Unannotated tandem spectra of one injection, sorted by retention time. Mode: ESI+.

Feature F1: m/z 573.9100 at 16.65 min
283.2915	18
405.3442	16
453.3285	15
461.2460	18
473.5018	16
485.3648	24
513.2027	24
514.3077	25
515.4280	73
527.3973	19
528.3568	22
529.1987	28
529.8441	16
537.0060	14
541.3817	55
545.3026	14
555.3649	100
556.5410	22

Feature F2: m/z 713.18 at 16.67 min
283.2626	25
599.0870	27
600.0909	50
622.1432	37
623.3138	25
626.9630	38
649.7103	26
651.3920	34
652.4518	30
653.4429	62
654.3926	26
655.5287	44
679.4146	79
680.3885	31
681.4115	35
693.6037	57
694.5011	35
695.5842	100

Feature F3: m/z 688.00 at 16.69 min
311.2808	55
312.2796	45
365.4019	41
405.4282	38
437.3796	35
478.9802	59
503.3402	64
527.2474	59
603.2152	36
627.4500	63
628.5632	42
629.4225	100
655.4272	77
656.3108	34
657.6605	34
668.8075	32
669.6287	58
670.5382	33

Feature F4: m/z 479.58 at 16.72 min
366.3150	22
367.3044	25
391.3307	19
403.4632	19
404.3364	42
411.2776	30
419.3078	64
420.2970	31
421.3114	56
433.3188	23
435.1308	18
446.3112	25
447.3259	100
450.2355	31
451.2919	21
460.4710	49
461.4224	83
462.3817	18

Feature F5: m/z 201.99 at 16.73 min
62.8872	10
76.8830	19
90.9404	14
108.0191	81
108.9746	10
112.0208	8
132.9207	11
141.0948	19
144.9726	8
159.0891	28
164.9887	10
169.0451	92
170.0707	12
172.9952	19
175.0327	12
183.2327	65
184.1499	100
185.1071	28

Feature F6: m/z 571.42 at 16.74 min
311.3380	41
399.3321	39
457.9892	44
459.1440	54
501.9852	37
510.3829	40
511.3818	90
512.2996	41
513.2555	68
514.2365	38
523.9332	53
524.7618	42
528.3672	43
539.3909	83
542.2864	100
543.3867	64
552.3993	53
553.3965	97

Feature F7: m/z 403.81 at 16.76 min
233.2647	11
277.2773	12
278.1055	18
283.3126	63
284.3242	92
305.3720	14
313.1266	16
315.1099	14
318.2005	11
329.2110	13
343.1582	43
345.3104	100
357.2482	18
358.3963	14
359.3998	28
367.3490	22
371.3329	59
385.2705	71

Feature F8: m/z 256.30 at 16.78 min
161.1098	8
177.1910	10
181.1405	11
195.1297	100
196.1181	10
197.0499	27
209.0544	13
210.0321	11
211.2098	6
212.0925	7
213.1386	18
223.2310	58
224.2621	6
225.1602	10
227.0737	33
237.0920	94
238.1562	23
238.9514	8

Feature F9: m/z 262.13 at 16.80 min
123.1131	21
135.0323	100
136.0898	16
150.1830	27
173.1343	18
198.8372	15
201.1026	18
203.1759	78
205.0847	30
213.9945	18
217.0330	34
219.1484	19
229.1575	17
231.2892	25
233.1280	25
234.2769	23
243.2247	42
244.2061	30

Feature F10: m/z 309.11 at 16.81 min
137.0505	29
183.1609	6
190.0468	6
191.1613	4
195.2151	5
221.0580	7
234.1406	18
236.1805	15
250.9670	15
252.1324	3
262.1955	100
263.2095	17
277.2672	13
279.0200	9
280.1998	86
281.1463	12
290.2141	17
291.2005	10

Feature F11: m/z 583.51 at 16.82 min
261.2301	28
330.0460	22
452.4418	19
456.2169	20
457.2660	32
469.5167	24
471.1397	57
497.0824	23
498.1116	33
523.2725	27
524.3374	29
525.4174	100
547.2576	37
550.4532	33
551.3702	38
564.3052	36
565.3029	86
571.4735	24

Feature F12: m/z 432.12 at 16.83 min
261.1785	5
262.2130	11
305.2469	4
320.3700	4
327.1135	11
341.2360	4
359.1395	13
373.2139	11
375.4133	8
387.2523	9
397.1949	14
401.4680	4
403.1233	100
404.2141	13
405.1895	51
413.2478	7
414.2904	9
415.3240	9

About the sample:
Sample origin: Mus musculus
Acquired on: LTQ FT
Run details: material: abdomen tissue section
Dataset: mouse embryo tissue section nanoDESI data dependent collection
